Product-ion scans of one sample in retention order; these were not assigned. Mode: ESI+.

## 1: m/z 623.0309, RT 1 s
219.990 177
232.993 167
269.932 119
289.943 126
329.953 151
332.943 273
348.922 167
351.969 215
353.958 126
393.969 114
411.970 156
413.974 288
415.969 293
455.987 187
457.981 164
475.996 371
477.983 422
540.006 999
540.094 146
541.015 222
542.024 141
558.022 603
559.015 136
623.027 848

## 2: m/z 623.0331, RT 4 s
163.052 236
172.175 181
225.935 184
242.887 190
268.170 187
269.947 311
315.192 219
329.966 196
333.948 233
334.934 201
353.959 127
373.967 121
391.973 161
393.977 124
394.036 170
413.975 193
415.968 250
455.987 213
476.004 279
477.992 538
512.020 184
538.021 276
540.000 895
540.996 135
558.009 242
571.526 196
623.032 999

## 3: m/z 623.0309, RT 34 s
227.980 212
229.952 176
289.937 219
328.972 226
333.957 193
349.968 143
393.977 183
396.350 212
413.980 262
415.979 475
435.990 239
455.979 345
457.986 239
475.989 618
477.987 724
496.000 186
540.007 870
541.005 312
557.148 212
558.012 332
559.021 425
623.034 999

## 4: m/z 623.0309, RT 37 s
208.016 192
268.913 197
292.908 179
311.941 124
371.966 121
393.974 137
395.970 208
413.973 145
414.965 139
415.968 208
451.901 205
454.002 224
455.993 234
475.979 284
477.989 431
486.808 174
540.006 886
540.981 116
558.014 471
560.021 132
623.030 999

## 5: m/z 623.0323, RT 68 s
92.994 158
148.055 164
192.958 179
204.980 197
226.976 158
248.985 167
286.026 191
291.934 170
326.202 216
331.957 255
342.886 185
350.800 204
351.967 270
352.942 179
353.946 283
360.921 173
393.970 276
398.809 204
415.972 343
424.884 179
435.990 161
455.982 301
457.979 270
462.664 188
471.816 234
477.987 419
482.794 179
484.806 194
490.556 164
496.970 213
540.008 993
541.007 270
558.016 383
558.143 164
559.012 261
623.032 999

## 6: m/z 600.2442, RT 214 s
84.082 124
110.071 260
120.010 143
121.042 163
129.102 444
143.081 120
144.069 134
164.931 143
165.102 159
166.087 140
183.121 150
192.938 122
210.143 136
226.127 182
227.114 138
231.096 999
233.093 150
244.125 120
251.097 122
254.123 140
278.117 117
282.145 117
324.133 120
339.240 150
346.946 124
359.184 170
443.171 140
447.071 117
456.217 131
457.224 159
488.897 134
491.732 127
504.290 163
506.248 166
544.188 154
580.447 120

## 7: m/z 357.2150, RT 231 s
86.095 136
97.065 108
99.044 272
102.089 104
102.105 148
105.032 104
115.037 366
123.116 134
136.060 102
140.148 120
143.096 244
145.049 227
154.944 110
156.098 142
158.944 116
159.065 124
170.972 116
175.111 124
184.136 114
197.074 124
202.108 333
203.111 102
211.095 132
212.122 112
212.942 110
216.124 999
217.135 136
226.997 108
242.138 126
252.027 132
263.022 124
283.962 126
288.239 100
298.205 108
300.210 97
324.214 128

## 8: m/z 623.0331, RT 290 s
45.993 277
111.074 273
207.964 250
246.991 297
248.982 194
260.193 242
264.944 222
265.167 226
266.990 210
267.955 202
283.962 317
299.006 222
306.219 206
307.692 254
321.085 214
330.015 226
340.992 238
347.991 313
349.959 238
373.966 238
393.974 381
414.966 202
422.029 218
458.862 345
475.993 515
476.070 218
477.987 381
489.043 238
499.068 206
525.166 206
540.010 947
540.098 230
558.012 230
599.582 250
619.348 230
623.033 999

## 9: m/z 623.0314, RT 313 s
120.077 216
149.017 224
184.018 204
192.960 228
228.966 235
243.169 231
256.137 224
288.931 231
291.940 208
296.218 228
310.996 235
317.005 204
325.829 258
331.951 301
333.948 255
343.084 204
349.068 266
351.959 328
395.974 316
412.939 216
416.956 204
435.982 243
440.797 235
456.863 220
458.960 212
476.005 424
477.986 297
478.998 228
480.020 274
494.014 216
540.004 799
540.055 274
569.803 200
597.311 285
601.921 258
623.033 999

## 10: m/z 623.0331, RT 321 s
115.077 247
158.909 307
250.172 296
268.994 351
276.059 313
287.942 313
292.921 285
296.868 252
298.965 280
311.954 401
312.052 263
320.163 258
329.965 258
331.954 280
332.932 263
333.945 302
334.050 247
334.952 285
354.945 329
373.970 351
382.982 269
411.979 439
416.019 247
434.987 258
437.220 351
455.987 467
472.041 258
475.993 258
477.991 478
478.972 351
517.496 291
540.007 939
553.017 296
558.014 577
621.334 263
623.024 999

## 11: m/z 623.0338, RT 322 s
102.039 120
164.933 102
197.125 108
200.136 112
203.114 165
232.914 100
245.939 116
250.902 98
266.944 98
269.931 96
290.925 94
311.119 124
331.945 197
339.182 106
385.097 94
393.971 122
402.484 114
413.962 98
414.031 108
415.971 281
416.027 155
430.203 114
435.982 106
445.178 130
451.103 118
456.897 104
457.981 108
477.981 165
494.013 106
540.000 999
541.002 138
543.031 130
558.018 199
590.665 114
617.648 138
623.029 724

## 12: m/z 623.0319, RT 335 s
124.119 134
126.058 145
127.035 139
133.092 132
171.953 150
176.065 171
188.093 168
245.939 174
291.936 132
304.818 155
316.977 168
331.958 197
333.954 132
336.956 137
338.812 126
351.955 142
354.982 189
373.954 166
411.986 134
415.970 142
416.976 142
455.982 313
459.995 126
472.157 187
472.550 142
475.999 147
477.988 145
491.177 132
514.294 150
521.092 137
540.005 171
547.910 139
558.020 281
560.014 126
621.414 870
623.032 999

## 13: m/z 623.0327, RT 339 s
86.101 186
121.925 182
125.991 168
146.942 164
215.000 196
215.070 214
236.138 182
239.165 168
243.948 221
249.967 257
270.980 236
290.793 200
292.001 175
316.142 178
327.114 178
331.951 236
371.963 214
393.967 311
394.030 228
409.165 585
410.174 186
414.836 178
418.049 164
446.059 228
448.253 260
451.157 193
455.869 232
455.980 189
475.992 275
539.899 203
540.007 999
541.019 214
558.019 271
559.012 175
621.422 535
623.028 692

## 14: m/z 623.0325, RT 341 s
127.986 383
138.038 335
180.072 311
203.965 317
207.051 305
246.922 389
269.927 317
289.942 359
317.008 329
336.934 299
349.974 365
353.957 389
377.439 293
393.963 323
396.726 377
410.167 682
411.970 293
428.172 347
430.920 329
450.195 353
455.989 347
456.994 305
463.087 365
471.039 317
475.989 389
477.337 299
477.989 556
480.105 341
540.007 993
541.007 377
542.017 353
558.020 305
564.170 359
593.053 335
621.412 999
623.033 593

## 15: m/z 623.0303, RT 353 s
95.085 312
137.138 212
149.009 244
224.959 258
234.841 226
245.933 258
247.031 267
248.981 226
267.948 212
269.948 235
269.983 240
291.980 221
299.253 543
329.109 280
332.943 249
365.208 240
379.101 221
394.125 231
413.978 317
414.095 267
415.981 226
416.961 235
418.109 253
455.983 280
477.996 854
478.971 430
479.855 258
495.995 240
503.081 258
540.008 574
540.112 231
558.020 425
558.157 240
575.821 249
602.013 240
623.033 999

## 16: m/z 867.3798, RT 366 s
119.084 21
120.082 34
131.875 24
191.096 25
273.137 24
278.074 22
361.794 21
386.334 23
386.811 29
423.013 29
437.196 133
438.195 65
439.183 26
452.966 25
453.166 999
453.419 43
454.170 287
455.008 31
455.167 97
456.175 41
456.841 22
456.969 26
458.087 21
480.878 29
549.083 24
582.748 25
605.543 32
618.957 23
649.690 25
683.337 28
703.937 21
718.665 22
761.034 22
763.010 22
771.334 24
853.131 26

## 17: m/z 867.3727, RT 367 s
109.067 27
137.067 19
195.101 17
230.952 27
254.171 20
267.058 23
272.891 22
298.195 17
337.310 20
352.384 22
382.670 21
383.690 19
398.823 21
414.479 22
417.679 18
419.049 20
437.193 101
438.194 50
438.247 19
449.247 25
451.282 19
453.012 20
453.168 999
454.170 271
454.239 19
455.169 147
456.170 29
456.948 21
457.181 19
459.079 17
575.125 19
603.546 20
603.595 23
604.567 19
605.543 31
804.854 17

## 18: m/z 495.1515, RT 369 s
124.991 93
128.072 106
134.094 81
175.080 120
202.104 109
213.035 69
215.033 81
285.139 90
289.029 99
303.112 76
323.261 77
332.164 111
338.062 77
351.020 63
366.844 62
383.199 88
397.376 44
407.183 58
418.252 51
437.194 999
438.192 402
439.209 97
439.970 74
452.141 51
454.165 51
493.224 70
493.272 79

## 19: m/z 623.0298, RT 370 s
125.986 268
152.107 279
174.050 279
198.991 345
206.188 315
247.929 607
265.938 268
285.959 303
287.942 321
290.935 309
290.962 357
295.161 333
298.295 339
302.197 321
332.928 345
333.952 279
338.095 285
351.964 279
353.310 381
385.245 482
387.860 327
393.969 333
395.954 291
428.819 274
437.193 464
476.000 285
477.991 785
482.746 321
497.568 315
498.988 268
501.202 339
535.608 268
540.005 999
541.004 369
558.021 339
605.936 333

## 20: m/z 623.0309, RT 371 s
95.132 293
101.991 315
147.941 315
152.983 288
157.052 261
164.941 342
194.968 353
206.157 293
236.963 358
248.985 407
254.082 288
269.944 299
269.993 358
277.145 386
279.123 261
287.962 364
311.940 277
324.143 293
325.126 331
328.320 293
348.926 299
355.024 271
359.227 293
381.885 320
415.962 364
437.187 505
455.984 641
475.989 494
477.989 413
489.126 315
497.984 315
524.992 299
540.001 896
541.020 271
558.011 521
623.030 999

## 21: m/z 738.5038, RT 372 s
127.039 69
134.997 69
137.096 67
138.052 174
149.017 64
156.032 69
159.089 75
185.074 86
194.080 64
216.127 66
247.125 83
264.275 104
299.262 60
314.963 60
341.275 66
357.143 76
359.144 70
367.289 83
370.744 67
381.058 61
385.011 89
395.013 61
396.010 69
434.344 72
437.194 999
438.195 254
438.255 66
462.826 99
523.227 63
564.090 76
566.978 73
610.898 75
611.321 63
626.960 88
670.089 66
738.504 230

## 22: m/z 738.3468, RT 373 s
80.947 101
85.045 110
161.942 87
163.111 89
164.928 87
215.012 85
226.871 75
269.226 84
275.175 105
277.144 71
299.260 80
321.288 71
323.140 98
324.153 151
324.259 89
342.893 84
387.230 119
395.958 92
400.826 121
411.426 71
416.226 116
427.039 76
429.943 73
436.925 101
437.193 999
437.261 73
438.194 555
439.210 151
440.026 91
440.802 78
473.860 84
548.986 119
593.523 73
601.511 89
613.102 73
627.065 108

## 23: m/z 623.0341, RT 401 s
72.000 310
149.026 272
155.071 272
168.001 464
184.091 267
186.961 333
225.055 286
247.926 277
264.265 310
280.177 263
286.962 272
289.943 342
308.756 244
333.952 253
351.957 525
371.160 249
371.970 314
394.078 286
426.874 314
437.191 249
475.993 305
477.982 497
478.054 338
480.753 263
500.868 319
529.063 244
540.005 750
540.089 305
542.028 277
558.014 441
558.106 253
559.022 263
560.023 394
578.390 244
607.449 244
623.026 999

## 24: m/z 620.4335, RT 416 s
119.049 448
121.064 344
133.083 351
135.009 565
165.098 441
177.112 427
186.086 338
188.014 372
208.966 386
233.190 441
249.892 400
277.215 400
279.212 372
287.032 331
288.931 351
290.935 310
291.186 407
300.289 344
302.937 413
313.053 365
314.201 331
333.956 351
335.272 455
373.963 331
379.802 358
390.703 386
413.889 400
455.981 365
477.003 351
477.986 489
495.995 331
537.178 331
540.001 999
540.999 365
558.005 875
605.462 358

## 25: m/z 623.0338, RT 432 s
86.095 208
110.060 208
122.002 213
126.060 222
199.089 250
216.922 213
245.936 490
247.922 208
248.976 273
264.265 277
269.950 264
270.022 245
288.178 245
290.017 259
310.666 217
331.758 222
332.218 240
333.955 277
349.965 240
351.959 351
365.341 254
375.021 217
386.971 277
393.974 264
394.954 273
413.980 601
430.875 250
478.993 236
519.228 305
522.004 324
540.008 999
558.017 301
560.013 217
563.419 254
621.400 282
623.031 874

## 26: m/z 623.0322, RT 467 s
164.969 287
168.001 313
184.145 226
185.951 287
210.097 252
227.018 269
227.989 252
244.865 204
246.126 191
264.259 704
310.134 256
314.206 295
331.179 178
331.952 191
331.979 287
336.190 187
343.220 222
349.956 178
351.016 178
370.363 217
376.007 243
393.971 226
413.988 369
433.222 343
447.029 261
452.865 230
478.986 222
499.006 182
517.997 213
518.468 278
527.354 243
539.258 196
540.009 404
603.175 187
620.489 248
623.029 999

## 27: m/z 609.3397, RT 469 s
80.904 66
89.064 135
104.114 114
162.049 91
173.021 87
177.130 110
184.073 287
185.082 89
186.078 132
207.099 95
219.141 114
220.175 89
239.236 91
242.283 75
264.274 81
301.299 68
305.245 93
314.349 77
315.195 72
316.184 89
334.988 93
345.234 81
351.157 77
414.309 85
457.946 87
465.228 105
467.383 91
487.558 85
513.721 68
553.470 85
589.235 122
591.447 85
603.331 126
606.606 112
607.654 72
609.339 999

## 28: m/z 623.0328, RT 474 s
163.004 323
164.931 317
166.923 305
179.108 359
184.066 335
207.100 298
226.973 359
231.959 298
248.985 372
264.269 329
289.942 329
303.061 390
319.018 335
329.972 317
350.960 439
351.162 305
351.959 378
352.933 317
369.269 323
399.053 317
415.954 311
426.221 408
444.230 323
455.993 323
456.990 372
475.987 646
477.988 329
478.045 305
497.994 347
540.008 999
541.003 536
559.087 372
610.245 396
620.433 542
621.441 634
623.031 907

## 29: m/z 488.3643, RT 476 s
89.061 368
97.096 228
184.072 263
195.095 333
200.125 315
226.066 356
235.131 251
239.119 240
242.284 222
286.053 269
305.159 199
310.260 228
312.747 187
324.055 187
333.117 181
372.159 216
383.250 333
405.772 199
476.499 152
485.300 187
485.353 169
488.363 999

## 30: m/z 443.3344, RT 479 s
125.097 44
130.089 44
160.076 59
164.928 72
166.064 57
184.080 44
190.130 46
244.740 64
247.206 48
253.769 30
266.029 75
282.895 42
287.157 80
324.262 41
341.329 37
352.821 51
368.361 40
371.132 49
371.216 61
381.241 45
386.268 61
395.155 48
399.280 40
422.879 26
434.311 65
441.365 37
443.335 999

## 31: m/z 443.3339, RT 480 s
135.120 84
142.943 101
149.135 124
166.064 92
202.110 84
215.006 102
245.232 79
261.124 47
283.256 79
295.192 44
326.270 55
341.187 99
369.365 97
373.260 70
375.815 119
385.175 39
385.272 62
443.335 999

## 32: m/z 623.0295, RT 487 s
152.085 330
155.018 396
168.070 380
173.136 619
193.046 372
249.003 496
252.267 380
252.927 496
253.161 421
264.269 991
265.274 421
270.336 462
283.268 438
288.938 512
311.950 405
312.006 347
313.004 372
316.938 380
340.306 471
373.956 627
393.963 421
431.986 570
439.412 875
445.975 462
455.986 372
475.991 363
477.001 429
477.971 512
480.325 347
492.195 355
536.394 363
538.464 347
540.008 999
558.014 892
559.012 545
619.412 363

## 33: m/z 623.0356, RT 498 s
138.052 303
164.956 209
170.998 295
206.974 222
216.060 162
248.969 162
264.264 337
270.323 196
271.930 299
282.310 265
289.946 162
323.254 222
329.171 209
334.955 235
341.121 239
371.094 222
372.965 282
393.986 214
401.296 312
411.970 226
415.968 184
434.982 188
439.412 192
455.985 751
477.989 209
490.296 273
493.431 179
495.862 171
540.005 999
540.093 218
541.018 218
558.011 260
586.387 222
620.373 179
620.442 192
621.414 546

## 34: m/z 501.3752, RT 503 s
124.039 131
136.053 299
167.139 102
201.167 111
224.977 62
226.186 97
259.091 82
269.190 113
300.155 91
302.135 73
303.148 109
311.294 115
327.222 117
329.113 111
349.071 95
367.133 93
375.164 62
387.233 86
421.237 93
427.321 64
437.199 95
464.020 135
466.112 137
467.336 53
501.378 999

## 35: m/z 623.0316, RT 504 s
99.098 358
112.054 500
160.980 270
186.116 317
190.884 317
204.084 371
229.155 398
254.926 257
264.273 540
265.274 310
270.977 284
282.273 338
310.999 284
312.038 270
313.268 263
329.961 270
332.954 277
380.127 398
393.975 324
396.971 344
412.216 338
413.994 338
416.976 344
429.411 432
440.972 290
452.404 263
455.985 419
477.993 270
537.574 351
540.001 999
558.013 378
589.317 392
592.918 371
606.587 304
620.390 284
623.031 966

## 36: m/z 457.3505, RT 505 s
175.035 62
184.069 77
198.962 59
202.098 73
202.989 73
238.944 76
277.120 93
322.183 57
332.221 42
351.188 66
352.362 60
390.298 48
409.939 40
420.356 57
436.480 59
439.346 65
457.347 999

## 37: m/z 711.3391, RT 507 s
123.131 96
146.939 136
184.078 158
185.092 119
189.078 162
204.095 72
219.174 94
242.274 111
249.069 124
272.103 68
305.186 94
319.288 102
353.187 81
363.289 104
365.083 85
369.025 85
377.184 72
377.307 115
378.335 68
433.246 98
441.285 87
520.257 83
565.554 77
575.494 192
579.968 134
588.854 81
611.414 57
643.266 87
652.621 70
667.349 64
674.511 119
683.898 60
690.427 70
708.316 83
709.687 96
711.338 999

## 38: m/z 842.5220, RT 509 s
86.099 115
109.924 85
124.117 102
124.995 88
146.979 205
179.095 129
184.073 999
186.073 79
204.088 194
250.150 83
265.251 88
265.274 81
291.227 120
304.010 79
314.282 94
323.329 88
462.745 102
567.342 99
586.170 76
599.510 79
656.601 164
657.613 134
701.655 101
704.681 101
721.474 132
723.478 192
724.496 90
767.199 97
781.548 94
781.602 92
782.566 346
783.576 127
784.574 134
784.964 81
839.126 113
839.671 124

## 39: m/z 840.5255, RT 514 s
111.120 150
146.979 136
178.125 131
184.073 999
185.068 138
186.072 124
190.994 117
204.087 120
207.995 115
265.251 141
267.269 150
391.807 150
418.337 129
506.340 136
519.477 129
549.134 124
553.250 160
577.516 150
578.504 143
578.511 124
579.536 204
580.541 227
589.539 148
604.517 122
631.612 155
654.608 124
666.504 120
703.673 120
778.589 143
780.575 129
782.559 319
783.571 127
784.562 117
784.620 145
836.676 117
838.591 113

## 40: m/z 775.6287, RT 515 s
81.071 190
104.103 112
121.022 126
140.067 102
146.987 110
147.115 136
181.130 144
183.207 114
184.073 999
185.075 326
197.049 126
213.165 112
215.178 114
242.283 90
255.230 102
263.125 116
264.272 266
266.262 126
289.296 90
302.010 132
310.305 88
328.330 96
353.269 102
385.104 92
392.410 100
393.300 90
420.217 94
574.563 166
575.544 142
591.582 94
592.569 96
594.559 128
615.549 128
616.605 94
632.564 116
721.479 110

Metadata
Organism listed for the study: Homo sapiens
Instrument: maXis
Preparation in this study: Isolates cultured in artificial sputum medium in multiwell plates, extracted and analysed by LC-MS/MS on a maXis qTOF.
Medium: artificial sputum medium
Material: culture
Data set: CF Strains ASM Media
Repository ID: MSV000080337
